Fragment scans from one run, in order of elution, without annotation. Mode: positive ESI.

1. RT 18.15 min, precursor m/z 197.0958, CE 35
mz: 179.0412 169.1556 156.0175 141.0659 119.0370 104.9279
Height: 6 2 3 1 30 100

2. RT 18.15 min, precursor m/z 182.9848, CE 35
mz: 164.9639 159.9661 141.8450
Height: 4 2 100

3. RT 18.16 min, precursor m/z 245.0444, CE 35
mz: 230.2176 227.9473 226.9548 217.0789 215.7531 215.1427 203.9549 202.9573 201.2098 199.1112 189.0551 183.0068 173.0831 171.1619 169.9719 146.9888 145.0421 126.0712
Height: 5 12 100 19 3 8 19 4 3 3 6 7 8 9 2 9 5 3

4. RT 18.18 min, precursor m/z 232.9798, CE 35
mz: 217.9714 215.0937 209.7603 194.9384 191.9042 176.9458
Height: 14 2 20 3 100 4

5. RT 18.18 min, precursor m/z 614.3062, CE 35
mz: 603.5640 597.2404 587.8559 578.7453 573.7716 572.9482 542.1612 533.8048 522.8828 431.2087 377.1579 344.1094 314.0130 301.9822 283.2480 267.0686
Height: 16 28 16 9 8 100 28 10 8 20 10 7 9 8 16 8

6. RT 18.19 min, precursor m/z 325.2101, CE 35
mz: 307.1483 296.7727 269.2401 268.2073 213.1341 212.1554 184.1310
Height: 4 1 93 100 3 4 1

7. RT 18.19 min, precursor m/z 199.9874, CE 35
mz: 181.9326 181.1332 171.1817 158.8266 157.0603 127.9158 121.9904 112.0120 110.9706 109.1291 108.0059 98.0336 96.9653 96.0747 95.0794 83.9092 83.1061 68.9651
Height: 14 3 3 100 2 1 2 3 4 1 2 3 2 3 1 2 3 2

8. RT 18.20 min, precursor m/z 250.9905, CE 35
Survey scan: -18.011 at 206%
mz: 234.9140 234.0668 233.0233 232.2755 227.8641 226.9173 223.1995 209.9691 208.9021 205.1541 195.1022 192.7901 191.2138 180.0631 176.0359 174.9525 136.1333 116.9703
Height: 13 6 100 11 9 14 6 57 60 5 11 6 5 16 5 18 6 9

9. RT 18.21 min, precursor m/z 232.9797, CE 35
mz: 217.9829 214.9676 209.8249 194.9365 191.8611 189.0141 177.0193
Height: 14 2 19 3 100 1 3

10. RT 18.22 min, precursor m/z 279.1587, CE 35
mz: 261.1805 250.8831 243.1701 237.7909 235.0776 233.0251 219.0858 204.8876 166.9804 148.9555
Height: 6 1 2 12 1 2 1 100 4 25

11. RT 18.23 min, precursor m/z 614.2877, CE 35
mz: 597.3005 596.6506 595.7947 593.7623 585.5942 579.9018 575.9724 572.8814 550.8967 520.8970 514.3672 503.9313 486.6988 397.1774 393.1173 356.9368 262.3295
Height: 10 73 100 64 77 41 21 29 9 57 15 45 78 8 6 12 15

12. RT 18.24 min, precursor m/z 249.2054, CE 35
mz: 239.9913 231.0233 226.9436 220.9505 209.0309 207.9304 205.0795 202.9617 193.2027 189.0974 187.0804 175.0072 173.0486 160.9552 122.9080 116.9882 115.0508 101.0195
Height: 3 38 3 8 8 5 6 13 14 3 3 13 100 4 7 9 25 9

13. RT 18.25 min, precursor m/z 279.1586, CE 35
mz: 260.9673 255.7372 237.9760 235.1493 232.9970 204.9101 166.9953 149.0254
Height: 7 2 10 2 3 100 6 25

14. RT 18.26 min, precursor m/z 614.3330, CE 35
mz: 606.8832 597.2057 595.4797 590.5281 578.8821 577.4381 576.3516 573.0078 570.9490 557.2083 552.2249 543.6093 521.3422 483.0699 409.3602 358.9388 347.2495 338.3687
Height: 44 47 100 32 36 79 26 23 22 23 89 53 28 16 24 29 29 17

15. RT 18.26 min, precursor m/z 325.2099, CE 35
mz: 306.8944 296.9278 284.0170 280.0739 279.1847 269.1718 268.1941 213.1375 212.1296 184.1744
Height: 2 1 2 2 1 98 100 3 3 2

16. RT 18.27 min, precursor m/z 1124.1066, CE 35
mz: 1117.2197 1062.6392 992.2512 991.3452 892.5365 780.3922
Height: 100 39 62 60 15 44

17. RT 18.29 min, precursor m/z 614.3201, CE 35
mz: 600.8057 599.9246 599.2452 597.3197 596.2066 586.9620 577.9500 573.7598 573.0663 559.8193 516.8933 509.8968 501.6579 499.7403 498.1278 484.1807 420.9744 279.1051
Height: 47 13 64 54 100 14 41 48 29 46 84 26 13 17 37 19 20 67

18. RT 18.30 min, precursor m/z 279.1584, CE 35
mz: 264.1989 261.0717 250.9898 244.2360 237.8483 237.1822 236.1924 233.1044 204.8822 166.9997 161.0464 149.0564
Height: 3 14 2 1 15 2 3 1 100 9 1 26

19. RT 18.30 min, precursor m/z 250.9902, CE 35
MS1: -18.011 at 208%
mz: 235.1146 233.0544 232.0114 227.9089 227.0227 223.1131 209.9921 208.9588 207.1289 205.0130 191.1667 181.1001 179.9978 175.0099 151.0926 136.0995 116.9514 98.9388
Height: 14 100 4 13 12 4 39 40 4 7 5 7 13 12 5 12 7 4

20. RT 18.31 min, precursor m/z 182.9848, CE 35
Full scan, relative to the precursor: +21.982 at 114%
mz: 164.9783 159.9147 141.9854
Height: 3 1 100

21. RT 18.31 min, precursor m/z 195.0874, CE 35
mz: 178.9846 176.8977 167.0751 163.1057 153.9520 151.8291 151.0821 149.1332 138.9477 138.0508 135.1057 133.0017 124.1536 110.0606 106.9182 89.0674 72.0786
Height: 1 60 3 2 2 1 6 2 2 100 2 6 1 3 2 5 1

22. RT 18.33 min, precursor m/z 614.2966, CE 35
mz: 603.0057 599.1990 598.0685 596.7551 595.9780 593.7382 583.2733 567.9333 477.0859 457.3589 426.3553 404.0680 357.3855 356.1366 308.2349 283.2199 269.2915 227.0831
Height: 26 51 15 18 65 84 76 91 66 100 24 23 47 35 15 47 16 14

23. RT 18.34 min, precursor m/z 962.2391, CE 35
mz: 936.5583 925.6327 868.7144
Height: 49 20 100

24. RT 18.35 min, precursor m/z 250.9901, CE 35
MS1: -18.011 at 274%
mz: 236.1044 234.9682 234.1933 233.0024 227.8525 223.1011 209.9283 208.9874 207.0891 204.9784 195.0570 191.1817 180.1874 175.0171 174.1525 137.1046 136.0462 117.0835
Height: 9 11 6 100 10 7 49 32 5 8 6 4 5 21 5 5 13 5

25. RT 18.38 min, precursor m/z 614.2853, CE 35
mz: 597.4888 596.4423 595.7569 593.2142 590.8500 587.7935 575.8634 572.6907 570.2620 569.6169 567.8799 560.0091 542.7767 505.7858 500.8605 487.8683 288.9487 287.0997
Height: 100 38 59 41 64 21 18 51 34 31 21 17 26 23 15 20 62 13

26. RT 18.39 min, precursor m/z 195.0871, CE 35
mz: 178.9250 176.9053 167.0915 165.2026 163.1875 154.0271 152.9605 152.0692 151.0558 149.0129 139.0254 138.0085 135.1087 133.0792 110.1212 89.1132
Height: 2 53 2 1 2 2 2 2 5 1 3 100 1 4 2 5

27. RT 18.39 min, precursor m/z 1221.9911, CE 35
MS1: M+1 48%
mz: 1110.2207 1091.2974 1090.1586 1069.9319 991.3583 990.2261 979.2303 978.1233 970.1115 890.2389 879.2383 878.0695 778.1943 767.2038 765.9994 746.1614 745.3416 666.2454
Height: 5 15 100 6 6 53 5 24 7 6 6 24 5 4 4 3 3 5

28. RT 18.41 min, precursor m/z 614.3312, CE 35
mz: 597.4355 596.6710 595.6164 594.9576 593.0268 588.7944 578.7093 573.7225 571.7172 570.7500 534.2225 521.0678 489.9738 453.1179 359.3008 307.0859
Height: 54 36 100 15 84 18 75 29 22 36 17 19 18 14 33 10

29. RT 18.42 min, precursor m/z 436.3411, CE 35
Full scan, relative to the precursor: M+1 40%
mz: 427.9720 419.9716 419.0011 418.1444 408.8640 395.1406 394.3933 391.0274 332.0134 305.9634 304.2562 298.8029 266.8917 227.1689 211.2306 148.9527
Height: 2 1 4 11 1 8 4 100 3 1 1 1 1 1 1 5

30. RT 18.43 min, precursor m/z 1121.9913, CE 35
mz: 991.3713 990.1731 890.1537 879.7181 878.9365 878.0621 858.3309 790.0905 778.9963 778.1298 767.1099 765.9814 678.0948 667.1342 567.1438 534.2327 492.9741 442.2144
Height: 13 100 40 3 9 32 5 10 5 24 5 8 9 5 3 4 3 3

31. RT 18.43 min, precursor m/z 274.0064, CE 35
mz: 257.1576 256.2975 250.8679 247.9214 246.9949 246.2001 244.9612 243.9512 232.9200 227.1964 218.0733 217.1974 215.0467 190.9522 186.0834 176.8882 163.0263 149.0253
Height: 22 76 21 19 13 14 35 11 100 44 32 21 15 12 11 13 26 13

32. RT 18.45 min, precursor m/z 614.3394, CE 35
mz: 596.8530 595.8834 589.7323 578.2692 577.1166 573.2621 569.6763 568.1684 543.3367 534.8020 513.5883 502.0700 480.5505 414.0792 390.0988
Height: 67 91 9 20 24 100 29 11 36 26 58 19 13 38 20

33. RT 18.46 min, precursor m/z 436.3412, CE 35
mz: 421.6715 418.8010 418.0162 400.9381 399.8655 394.9233 392.9114 391.0079 360.8433 278.8676 267.2815 260.2404 258.8277 190.8107 162.1501 149.0015
Height: 3 1 9 1 1 1 3 100 2 3 2 1 1 1 2 1

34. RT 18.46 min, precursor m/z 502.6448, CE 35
mz: 487.9749 485.2029 484.2597 483.6585 479.9803 475.9884 467.1656 458.9209 456.1937 428.1290 419.4689 400.1580 397.1190 386.4084 343.9913 309.2064 297.2360 281.0589
Height: 4 71 4 100 12 25 8 14 20 15 5 12 10 11 7 15 21 17

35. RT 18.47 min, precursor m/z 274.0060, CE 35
mz: 258.7443 257.1301 255.9922 250.9592 232.9586 228.0168 227.2302 218.0233 216.9755 203.1783 201.2324 177.0164 171.2195 164.1638 149.1169 144.9099 143.0493 95.0366
Height: 18 28 55 22 100 7 19 9 6 9 17 7 6 7 6 7 5 11

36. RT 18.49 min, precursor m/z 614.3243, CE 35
mz: 603.9985 602.9187 600.2529 596.7612 595.8693 593.7425 585.0535 578.0185 574.6389 572.7740 570.5936 568.0757 558.6985 555.3370 551.6561 535.3055 525.1415 197.7664
Height: 13 74 14 66 100 65 40 45 34 38 26 12 17 46 9 13 25 18

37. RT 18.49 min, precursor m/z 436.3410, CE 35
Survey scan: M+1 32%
mz: 426.0487 420.3851 419.2761 418.4933 417.7515 409.2979 406.8636 394.9995 391.9941 391.0656 377.1118 308.9904 300.9324 285.2631 260.2185 186.0737 148.9775
Height: 2 3 3 3 7 1 1 15 2 100 1 2 3 3 2 1 7

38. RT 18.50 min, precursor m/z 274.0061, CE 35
mz: 262.9271 259.2122 256.9367 256.0728 255.1741 250.9278 232.9398 231.1447 230.0705 228.0461 218.0406 202.2245 199.9943 193.0909 188.9815 159.1820 144.1020 130.9295
Height: 10 8 9 100 88 18 64 6 5 14 14 5 4 6 6 10 7 5

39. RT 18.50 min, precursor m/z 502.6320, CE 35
mz: 495.3454 493.2356 488.1673 485.8024 485.0119 484.1555 462.1763 457.2089 456.0836 441.0119 431.9058 428.1276 412.4426 393.3626 348.3735 328.3834 308.1189
Height: 49 42 19 35 100 34 16 39 86 59 15 15 18 39 47 30 30

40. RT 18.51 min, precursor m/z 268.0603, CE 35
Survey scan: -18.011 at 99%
mz: 261.9105 252.2340 250.0916 245.0159 227.0341 226.2450 225.0241 224.1542 223.1507 222.0974 212.0995 195.9279 195.0014 194.2103 182.2367 137.1278 111.1036 95.1140
Height: 2 13 28 5 10 3 3 1 2 2 100 3 1 2 2 1 2 2

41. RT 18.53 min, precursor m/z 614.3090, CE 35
mz: 604.8781 599.1223 597.0403 595.6821 594.2902 590.8000 581.6398 578.1224 568.8839 567.9660 552.9577 539.5364 504.4232 374.1127
Height: 72 16 20 83 20 21 25 16 60 100 27 22 33 66

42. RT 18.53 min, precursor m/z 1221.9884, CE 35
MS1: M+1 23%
mz: 1091.2168 1090.1250 1070.0962 990.1127 979.1227 977.9973 970.2367 890.2078 879.0529 878.1611 858.1602 824.0559 787.1526 779.3173 778.0670 766.1027 758.4448 655.2776
Height: 4 100 4 71 6 15 5 11 7 20 5 7 2 3 12 5 3 3

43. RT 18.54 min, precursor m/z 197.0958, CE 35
mz: 179.0905 169.0878 155.9660 141.1263 119.0157 104.9957
Height: 6 1 2 2 31 100

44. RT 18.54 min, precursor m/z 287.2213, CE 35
mz: 273.1840 270.1094 269.2328 264.0251 246.1056 245.0946 227.1743 224.9654 222.9883 217.0304 213.2381 199.1787 186.9540 173.1237 171.1200 162.9866 149.0293 107.0900
Height: 11 14 100 13 26 18 10 14 17 8 8 24 9 10 23 17 16 9

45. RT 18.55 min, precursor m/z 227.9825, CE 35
mz: 212.1081 210.9857 209.8925 208.1197 205.1721 197.8136 190.0024 186.9850 185.2127 173.1965 168.9593 166.1276 132.9973 116.1442 108.0796 95.1266 93.0391
Height: 6 3 15 3 2 1 1 100 2 1 1 2 1 1 1 3 1

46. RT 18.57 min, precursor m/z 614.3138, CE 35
mz: 612.7037 597.9420 597.1703 596.0870 593.5221 591.7326 572.8343 569.3181 568.6559 567.6830 450.4708 208.1577
Height: 15 14 27 19 66 23 100 19 44 58 43 28

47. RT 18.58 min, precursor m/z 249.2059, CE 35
mz: 230.9805 222.0519 221.0740 208.9956 208.0486 207.1372 204.9498 203.0666 193.1174 190.9929 174.8814 172.9387 137.0811 125.0273 118.1584 116.9605 114.9510 100.8954
Height: 52 3 9 12 8 5 7 18 10 5 14 100 4 3 3 14 53 5

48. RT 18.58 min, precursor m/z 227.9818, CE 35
mz: 212.0955 210.9534 209.9629 209.1303 199.0247 192.2251 186.8403 185.2075 148.8892 113.9305 102.1124 101.0858 95.0574
Height: 3 2 16 3 1 2 100 4 1 1 1 2 1

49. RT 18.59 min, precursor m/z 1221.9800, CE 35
mz: 1091.1440 1090.2061 991.3815 990.0896 978.2649 958.1637 890.1506 879.4780 878.1985 778.2842 776.4189 766.2532 758.1880 746.2272 666.1659 658.2647 655.0449 442.7377
Height: 13 100 7 83 38 3 21 6 29 10 2 2 2 5 4 2 3 2

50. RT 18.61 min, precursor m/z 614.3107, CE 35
mz: 597.7780 595.8743 593.4715 589.0597 585.3414 577.5701 576.0464 573.0520 570.9576 569.4276 560.8242 558.1923 554.9227 554.2114 541.3309 484.1761 427.1372 356.7283
Height: 25 100 15 21 19 14 37 25 28 21 36 20 13 9 52 21 17 23

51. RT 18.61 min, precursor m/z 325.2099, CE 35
mz: 306.8935 283.9659 280.1262 269.1978 268.1387 213.1895
Height: 2 1 1 100 58 3

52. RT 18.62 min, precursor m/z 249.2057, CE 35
mz: 231.0327 225.8696 221.1068 208.9850 208.1248 204.9591 203.0289 193.0798 191.1538 177.1361 174.8959 173.0423 171.0593 143.1593 133.0140 117.0039 114.9795 100.9091
Height: 40 2 9 4 3 11 11 15 7 3 11 100 3 2 3 14 21 5

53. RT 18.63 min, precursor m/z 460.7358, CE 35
mz: 444.9808 443.8571 443.0258 442.3108 419.6786 418.8608 415.4610 414.6993 398.3825 396.9494 385.7810 363.0961 322.1198 317.0287 314.7157 309.7798 193.1401 134.0737
Height: 12 11 81 100 16 68 41 70 15 61 34 10 11 11 9 34 10 8

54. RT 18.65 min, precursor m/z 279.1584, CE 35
mz: 261.0217 251.0994 238.0131 233.0108 223.0934 204.9726 203.1709 201.2132 179.1991 166.9265 148.9136
Height: 13 3 12 1 1 100 1 4 1 4 30

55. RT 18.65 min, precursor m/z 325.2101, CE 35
mz: 307.0320 269.1826 268.1694 213.1878 212.1837
Height: 3 100 76 2 3

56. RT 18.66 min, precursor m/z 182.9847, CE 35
mz: 165.0620 159.8983 141.8713
Height: 5 2 100

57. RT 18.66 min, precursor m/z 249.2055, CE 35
mz: 234.0644 231.0679 220.9522 219.0751 213.1390 209.0030 207.8884 205.0245 203.1151 193.1250 176.0901 174.8721 173.0763 147.0911 123.0954 116.8983 114.8807 101.0792
Height: 2 37 12 3 3 6 15 7 3 12 2 12 100 4 4 11 34 8

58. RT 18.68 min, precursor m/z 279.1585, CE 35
mz: 261.1576 243.1539 238.0203 236.1349 233.1141 223.2292 204.8467 167.1339 148.9803
Height: 7 1 10 2 2 2 100 6 25

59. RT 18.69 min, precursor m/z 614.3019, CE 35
mz: 597.6143 596.9432 595.9323 583.9993 573.2437 572.6240 568.2543 556.6943 541.9287 525.8795 462.7936 430.3121 297.3418 230.9655
Height: 9 27 100 10 8 11 9 8 20 12 17 12 10 5

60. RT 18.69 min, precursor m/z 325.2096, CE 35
mz: 307.2028 283.8809 280.0964 269.2708 268.2474 213.1230 212.2155
Height: 3 1 2 96 100 3 3

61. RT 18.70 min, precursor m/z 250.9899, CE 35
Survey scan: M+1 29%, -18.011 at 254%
mz: 236.1155 235.0421 234.2814 233.0939 227.7972 227.0390 222.8908 209.9281 209.1172 205.1475 191.1159 180.9892 179.9249 174.9754 174.1771 136.9346 136.0507 99.0384
Height: 7 9 7 100 13 5 9 36 39 9 5 10 9 21 9 6 13 6

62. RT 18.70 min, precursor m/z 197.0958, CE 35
mz: 179.0031 156.0944 140.9391 119.0337 104.9165
Height: 6 1 1 34 100

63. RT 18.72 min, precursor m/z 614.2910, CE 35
mz: 595.8999 586.8576 584.5724 579.0194 572.6066 570.8653 568.1771 560.3046 559.2904 555.2240 553.5004 544.9019 533.9510 469.1750 355.3707 273.3096
Height: 100 25 23 31 74 11 10 13 5 30 21 10 26 12 7 8

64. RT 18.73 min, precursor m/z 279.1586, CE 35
mz: 264.1491 263.1891 260.9868 238.0234 236.2220 232.9998 223.1253 205.0062 166.9822 149.0542 101.1203
Height: 2 1 12 9 1 1 1 100 5 28 2

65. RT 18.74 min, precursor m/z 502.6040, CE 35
mz: 487.2243 485.1573 483.9848 475.2222 458.9684 456.9663 456.1844 452.0354 444.4875 429.2144 428.2677 422.4968 353.2164 305.0387 302.0220
Height: 13 100 88 11 10 7 12 9 11 5 8 15 6 10 4

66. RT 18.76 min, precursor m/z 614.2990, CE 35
mz: 595.8525 591.8948 586.5903 578.1339 573.0705 569.1353 567.7332 559.8624 521.1607 508.3940 489.7853 467.6588 460.8058 409.7868 346.0637 309.1689 268.1566 243.0854
Height: 100 58 19 28 33 20 12 40 47 8 17 14 10 14 12 15 22 16

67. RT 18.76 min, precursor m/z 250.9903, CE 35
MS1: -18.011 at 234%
mz: 236.1536 235.0471 233.0130 232.0205 227.9022 226.8942 215.1484 209.9664 209.0149 207.1735 205.2128 181.0169 180.1280 174.9945 137.0583 136.1007 123.1351 98.8966
Height: 7 20 100 12 14 14 6 31 41 8 10 10 24 23 7 17 5 5

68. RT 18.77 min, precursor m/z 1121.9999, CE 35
mz: 991.1517 990.1702 970.2981 891.1749 890.1683 878.1687 869.8915 858.1370 790.0663 778.8672 778.2272 766.9971 746.4514 678.3715 667.2527 665.9261 655.0777 555.1667
Height: 14 100 7 10 57 26 3 14 4 3 13 15 3 3 3 3 3 3

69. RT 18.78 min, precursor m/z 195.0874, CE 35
mz: 178.9550 176.8897 167.0106 163.0192 153.0681 151.1214 138.9946 138.0310 135.0901 133.0605 110.0953 88.9899
Height: 2 65 3 2 2 6 2 100 3 2 3 5

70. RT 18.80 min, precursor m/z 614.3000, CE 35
mz: 602.3694 599.7314 597.4703 596.7073 595.8528 586.6206 584.8107 583.8089 571.8521 570.2719 567.7433 535.7225 520.0686 498.6983 484.0029 470.5095 356.2753 221.9909
Height: 9 33 25 33 100 29 19 29 16 18 14 27 22 12 16 28 10 9

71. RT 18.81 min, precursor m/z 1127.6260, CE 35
mz: 1128.0610
Height: 100

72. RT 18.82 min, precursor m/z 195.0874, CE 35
mz: 180.0381 179.0559 176.8965 167.1344 163.0528 153.9518 153.0085 151.1064 137.9918 135.0705 133.1580 124.0163 110.0770
Height: 2 2 63 2 5 1 1 4 100 1 3 2 3

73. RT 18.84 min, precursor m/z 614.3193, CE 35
mz: 604.9236 603.7638 597.4933 596.2363 586.9827 578.8416 577.9665 574.7689 570.7908 567.8464 551.8821 509.3251 348.9732 244.1759
Height: 20 19 16 100 21 46 6 22 32 30 50 15 16 18

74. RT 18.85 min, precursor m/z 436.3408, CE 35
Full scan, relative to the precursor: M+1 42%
mz: 424.1270 419.4001 417.7499 406.1835 400.3346 395.1326 392.7733 391.1023 378.2328 329.2254 322.1808 279.0154 261.0291 259.7393 241.1657 226.8795 149.1396
Height: 1 2 7 4 2 3 3 100 1 2 2 2 1 2 2 2 4

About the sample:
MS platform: LTQ-FT (Thermo Fisher Scientific)
Sample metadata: blank injection
Title: LC-MS analysis of parsley
Accession: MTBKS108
